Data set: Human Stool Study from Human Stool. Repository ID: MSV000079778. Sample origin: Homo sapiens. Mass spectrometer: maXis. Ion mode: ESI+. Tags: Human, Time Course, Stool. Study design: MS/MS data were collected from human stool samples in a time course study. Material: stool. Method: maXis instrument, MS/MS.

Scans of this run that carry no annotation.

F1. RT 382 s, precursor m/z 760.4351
| m/z | rel. int. |
|---|---|
| 155.0710 | 54 |
| 173.0846 | 24 |
| 180.1036 | 44 |
| 343.1683 | 999 |
| 344.1715 | 265 |
| 345.1745 | 58 |
| 456.2498 | 71 |
| 457.2589 | 35 |
| 457.3067 | 20 |
| 468.2535 | 312 |
| 469.2548 | 102 |
| 470.2642 | 47 |
| 758.4167 | 22 |
| 760.4368 | 310 |

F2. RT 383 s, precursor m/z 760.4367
| m/z | rel. int. |
|---|---|
| 155.0716 | 301 |
| 178.0850 | 127 |
| 180.1051 | 218 |
| 325.2006 | 765 |
| 343.1683 | 999 |
| 344.1686 | 266 |
| 347.1892 | 127 |
| 467.1854 | 227 |
| 468.2556 | 333 |
| 469.2588 | 134 |
| 470.2618 | 115 |
| 595.3510 | 170 |
| 745.3856 | 146 |
| 760.4348 | 248 |

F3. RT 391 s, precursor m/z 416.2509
| m/z | rel. int. |
|---|---|
| 124.0391 | 411 |
| 132.0126 | 705 |
| 147.1145 | 299 |
| 156.0843 | 234 |
| 159.1192 | 209 |
| 161.1368 | 189 |
| 187.0805 | 587 |
| 202.0955 | 340 |
| 230.1223 | 999 |
| 231.1258 | 170 |
| 271.2034 | 222 |
| 302.1465 | 362 |
| 396.3241 | 175 |
| 414.3411 | 591 |

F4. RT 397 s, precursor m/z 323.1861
| m/z | rel. int. |
|---|---|
| 107.0867 | 142 |
| 120.0984 | 115 |
| 134.0921 | 108 |
| 159.1191 | 182 |
| 165.1606 | 102 |
| 177.1338 | 108 |
| 178.0822 | 102 |
| 180.1032 | 112 |
| 181.0777 | 99 |
| 191.1154 | 160 |
| 196.1172 | 102 |
| 217.0495 | 101 |
| 257.1318 | 143 |
| 323.1877 | 999 |

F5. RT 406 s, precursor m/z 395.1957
| m/z | rel. int. |
|---|---|
| 107.0472 | 390 |
| 107.0875 | 474 |
| 109.1002 | 430 |
| 119.0894 | 704 |
| 129.0723 | 552 |
| 145.1054 | 420 |
| 155.0733 | 623 |
| 157.1001 | 356 |
| 165.0508 | 406 |
| 189.1006 | 386 |
| 231.1042 | 352 |
| 289.1561 | 999 |
| 349.2249 | 332 |
| 393.2158 | 484 |

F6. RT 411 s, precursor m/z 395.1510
| m/z | rel. int. |
|---|---|
| 97.0654 | 308 |
| 126.0691 | 217 |
| 133.1010 | 295 |
| 147.1165 | 378 |
| 150.0989 | 230 |
| 155.0709 | 313 |
| 193.1186 | 221 |
| 194.1292 | 493 |
| 209.1242 | 276 |
| 225.0170 | 437 |
| 226.0318 | 252 |
| 323.1455 | 224 |
| 329.1782 | 241 |
| 395.1495 | 999 |

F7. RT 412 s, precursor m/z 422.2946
| m/z | rel. int. |
|---|---|
| 102.9910 | 156 |
| 124.0418 | 999 |
| 125.0458 | 160 |
| 130.0725 | 306 |
| 131.0904 | 187 |
| 149.0965 | 165 |
| 159.1149 | 190 |
| 180.1062 | 160 |
| 207.1356 | 160 |
| 212.1404 | 168 |
| 250.2019 | 163 |
| 251.1742 | 175 |
| 295.1504 | 175 |
| 422.2962 | 215 |

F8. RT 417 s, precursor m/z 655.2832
| m/z | rel. int. |
|---|---|
| 109.1045 | 13 |
| 111.0446 | 11 |
| 126.0915 | 12 |
| 180.1050 | 26 |
| 236.1263 | 13 |
| 293.1948 | 11 |
| 300.1337 | 12 |
| 329.1740 | 11 |
| 343.1521 | 12 |
| 353.2274 | 13 |
| 596.2709 | 36 |
| 597.2787 | 12 |
| 639.3505 | 11 |
| 655.2823 | 999 |

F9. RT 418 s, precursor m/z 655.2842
| m/z | rel. int. |
|---|---|
| 122.0752 | 43 |
| 126.0920 | 23 |
| 166.0819 | 38 |
| 180.1011 | 36 |
| 236.1279 | 27 |
| 367.1655 | 25 |
| 407.2041 | 26 |
| 454.1899 | 20 |
| 538.2451 | 22 |
| 582.2745 | 41 |
| 596.2691 | 63 |
| 597.2487 | 23 |
| 652.1599 | 26 |
| 655.2849 | 999 |

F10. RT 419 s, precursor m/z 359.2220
| m/z | rel. int. |
|---|---|
| 80.8988 | 97 |
| 105.0720 | 128 |
| 122.1046 | 109 |
| 133.1022 | 111 |
| 135.0425 | 193 |
| 160.0880 | 122 |
| 160.1265 | 100 |
| 195.1112 | 115 |
| 208.1100 | 110 |
| 243.1330 | 159 |
| 263.1759 | 103 |
| 269.0954 | 99 |
| 315.2336 | 99 |
| 359.2235 | 999 |

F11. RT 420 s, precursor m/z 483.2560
| m/z | rel. int. |
|---|---|
| 107.0868 | 35 |
| 133.1003 | 46 |
| 159.1164 | 34 |
| 162.1133 | 999 |
| 163.1170 | 85 |
| 163.1501 | 35 |
| 257.1284 | 35 |
| 258.1451 | 133 |
| 270.1405 | 52 |
| 272.1551 | 53 |
| 300.1531 | 56 |
| 322.1511 | 62 |
| 340.1636 | 57 |
| 424.1805 | 165 |

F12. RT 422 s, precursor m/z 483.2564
| m/z | rel. int. |
|---|---|
| 162.1133 | 999 |
| 163.1153 | 90 |
| 163.1494 | 74 |
| 173.1369 | 71 |
| 189.0808 | 78 |
| 258.1418 | 225 |
| 259.1558 | 59 |
| 270.1393 | 100 |
| 272.1573 | 189 |
| 282.1436 | 72 |
| 300.1523 | 172 |
| 322.1551 | 67 |
| 411.2930 | 67 |
| 424.1867 | 96 |

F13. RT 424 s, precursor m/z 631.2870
| m/z | rel. int. |
|---|---|
| 155.0693 | 213 |
| 180.1031 | 201 |
| 265.1008 | 222 |
| 279.1180 | 347 |
| 283.1090 | 498 |
| 283.1462 | 246 |
| 285.1652 | 481 |
| 297.1249 | 500 |
| 303.1742 | 191 |
| 311.1445 | 494 |
| 347.1651 | 231 |
| 444.1942 | 400 |
| 462.2083 | 999 |
| 463.2150 | 290 |

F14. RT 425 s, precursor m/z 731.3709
| m/z | rel. int. |
|---|---|
| 180.1024 | 120 |
| 190.0837 | 121 |
| 202.0854 | 158 |
| 311.1411 | 235 |
| 345.1840 | 132 |
| 437.2287 | 174 |
| 470.2666 | 340 |
| 492.2509 | 534 |
| 493.2499 | 175 |
| 595.3548 | 575 |
| 596.3589 | 333 |
| 597.3732 | 224 |
| 617.3373 | 999 |
| 618.3431 | 434 |

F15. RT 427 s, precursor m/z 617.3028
| m/z | rel. int. |
|---|---|
| 103.0513 | 208 |
| 148.0764 | 999 |
| 166.0851 | 619 |
| 167.0910 | 195 |
| 180.1030 | 206 |
| 229.1444 | 221 |
| 239.1145 | 189 |
| 263.2476 | 193 |
| 273.1575 | 354 |
| 283.1388 | 294 |
| 301.1542 | 204 |
| 329.1432 | 208 |
| 452.1668 | 204 |
| 615.1853 | 707 |

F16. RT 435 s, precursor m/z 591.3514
| m/z | rel. int. |
|---|---|
| 132.0106 | 207 |
| 144.1033 | 454 |
| 145.0516 | 226 |
| 167.0892 | 212 |
| 180.1026 | 999 |
| 204.1231 | 867 |
| 299.1763 | 411 |
| 301.1555 | 256 |
| 335.1836 | 207 |
| 344.1737 | 287 |
| 345.1855 | 578 |
| 388.2364 | 456 |
| 470.2708 | 506 |
| 591.3498 | 981 |

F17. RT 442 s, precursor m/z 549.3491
| m/z | rel. int. |
|---|---|
| 119.0848 | 60 |
| 126.0901 | 143 |
| 134.0991 | 131 |
| 180.1033 | 999 |
| 181.1062 | 129 |
| 257.1653 | 384 |
| 300.1852 | 66 |
| 323.1862 | 63 |
| 339.1903 | 77 |
| 425.2762 | 104 |
| 533.3216 | 91 |
| 546.3559 | 64 |
| 547.3538 | 125 |
| 549.3543 | 73 |

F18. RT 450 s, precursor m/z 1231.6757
| m/z | rel. int. |
|---|---|
| 155.0716 | 108 |
| 331.1356 | 48 |
| 349.1471 | 66 |
| 367.1562 | 152 |
| 385.1461 | 47 |
| 456.2225 | 157 |
| 510.2336 | 599 |
| 511.2350 | 128 |
| 633.3042 | 62 |
| 635.3179 | 999 |
| 636.3210 | 366 |
| 637.3263 | 118 |
| 1229.6632 | 41 |
| 1231.6827 | 476 |

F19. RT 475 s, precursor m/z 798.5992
| m/z | rel. int. |
|---|---|
| 309.2635 | 376 |
| 337.2545 | 144 |
| 355.2666 | 508 |
| 356.2719 | 125 |
| 361.2416 | 163 |
| 363.2586 | 169 |
| 364.2510 | 123 |
| 373.2789 | 820 |
| 374.2817 | 250 |
| 391.2880 | 999 |
| 392.2913 | 269 |
| 405.2287 | 116 |
| 409.1794 | 483 |
| 413.2713 | 469 |

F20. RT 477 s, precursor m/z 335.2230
| m/z | rel. int. |
|---|---|
| 106.9581 | 478 |
| 107.0897 | 566 |
| 123.0448 | 999 |
| 140.1068 | 735 |
| 146.0788 | 471 |
| 161.0614 | 578 |
| 175.1176 | 748 |
| 179.0773 | 698 |
| 195.0917 | 521 |
| 203.1073 | 622 |
| 227.1396 | 484 |
| 249.1446 | 597 |
| 290.3011 | 490 |
| 316.2453 | 478 |

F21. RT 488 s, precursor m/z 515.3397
| m/z | rel. int. |
|---|---|
| 135.0837 | 755 |
| 135.1173 | 787 |
| 149.1357 | 506 |
| 187.0790 | 525 |
| 191.1437 | 506 |
| 239.1706 | 704 |
| 274.1133 | 627 |
| 295.1574 | 775 |
| 317.2461 | 512 |
| 355.2417 | 525 |
| 398.2473 | 512 |
| 465.2515 | 570 |
| 497.3322 | 999 |
| 513.3540 | 724 |

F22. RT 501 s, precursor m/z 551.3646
| m/z | rel. int. |
|---|---|
| 124.0743 | 85 |
| 136.1133 | 647 |
| 177.1661 | 102 |
| 180.1032 | 999 |
| 181.1080 | 124 |
| 189.1650 | 78 |
| 259.1821 | 579 |
| 260.1817 | 88 |
| 315.1398 | 97 |
| 407.3379 | 90 |
| 426.2790 | 135 |
| 427.2755 | 87 |
| 453.3465 | 138 |
| 454.3362 | 90 |

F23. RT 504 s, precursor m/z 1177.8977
| m/z | rel. int. |
|---|---|
| 339.2725 | 74 |
| 340.2741 | 21 |
| 357.2859 | 999 |
| 358.2869 | 305 |
| 359.2894 | 39 |
| 375.2942 | 202 |
| 376.2980 | 61 |
| 393.3047 | 27 |
| 767.5920 | 25 |
| 785.6042 | 171 |
| 786.6058 | 77 |
| 787.6097 | 26 |

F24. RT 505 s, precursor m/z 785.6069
| m/z | rel. int. |
|---|---|
| 195.1399 | 33 |
| 215.1818 | 38 |
| 221.1562 | 27 |
| 229.1977 | 22 |
| 243.2130 | 32 |
| 247.1723 | 25 |
| 275.2034 | 22 |
| 321.2615 | 29 |
| 339.2726 | 111 |
| 340.2759 | 28 |
| 357.2864 | 999 |
| 358.2869 | 357 |
| 359.2906 | 43 |
| 375.2935 | 47 |

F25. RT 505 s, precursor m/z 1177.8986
| m/z | rel. int. |
|---|---|
| 339.2729 | 86 |
| 340.2757 | 20 |
| 357.2862 | 999 |
| 358.2875 | 334 |
| 359.2898 | 42 |
| 375.2944 | 213 |
| 376.2981 | 59 |
| 393.3046 | 30 |
| 767.5907 | 25 |
| 785.6031 | 148 |
| 786.6059 | 65 |

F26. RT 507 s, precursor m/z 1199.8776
| m/z | rel. int. |
|---|---|
| 155.0715 | 52 |
| 413.2675 | 97 |
| 414.2723 | 23 |
| 415.2868 | 999 |
| 416.2899 | 298 |
| 417.2951 | 48 |
| 433.2983 | 169 |
| 434.3015 | 42 |
| 807.5808 | 110 |
| 808.5854 | 90 |

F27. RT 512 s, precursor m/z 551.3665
| m/z | rel. int. |
|---|---|
| 124.0771 | 45 |
| 134.0942 | 26 |
| 136.1129 | 315 |
| 137.1159 | 35 |
| 138.0912 | 52 |
| 180.1032 | 999 |
| 181.1054 | 102 |
| 259.1835 | 222 |
| 260.1872 | 46 |
| 261.1922 | 29 |
| 301.1917 | 25 |
| 305.1896 | 36 |
| 426.2767 | 61 |
| 427.2934 | 32 |

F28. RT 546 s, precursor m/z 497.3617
| m/z | rel. int. |
|---|---|
| 107.0872 | 263 |
| 133.1001 | 207 |
| 137.1001 | 198 |
| 139.0763 | 223 |
| 157.0995 | 192 |
| 165.0917 | 529 |
| 173.1318 | 204 |
| 189.1690 | 344 |
| 205.1623 | 207 |
| 393.3154 | 261 |
| 413.3027 | 350 |
| 495.3178 | 384 |
| 495.3307 | 223 |
| 497.3648 | 999 |

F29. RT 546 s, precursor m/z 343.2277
| m/z | rel. int. |
|---|---|
| 46.9626 | 69 |
| 105.0717 | 77 |
| 122.1042 | 61 |
| 129.9741 | 60 |
| 172.1154 | 67 |
| 175.1517 | 62 |
| 178.9798 | 60 |
| 193.0670 | 61 |
| 202.1844 | 59 |
| 207.1752 | 60 |
| 242.2374 | 73 |
| 251.1632 | 64 |
| 325.2386 | 65 |
| 343.2252 | 999 |

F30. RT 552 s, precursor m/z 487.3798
| m/z | rel. int. |
|---|---|
| 148.1228 | 58 |
| 149.0961 | 61 |
| 165.0945 | 63 |
| 175.1120 | 73 |
| 185.1375 | 75 |
| 188.1137 | 52 |
| 235.1953 | 49 |
| 286.1865 | 58 |
| 291.1510 | 68 |
| 347.2178 | 59 |
| 426.3515 | 50 |
| 451.3335 | 54 |
| 470.3470 | 61 |
| 487.3802 | 999 |
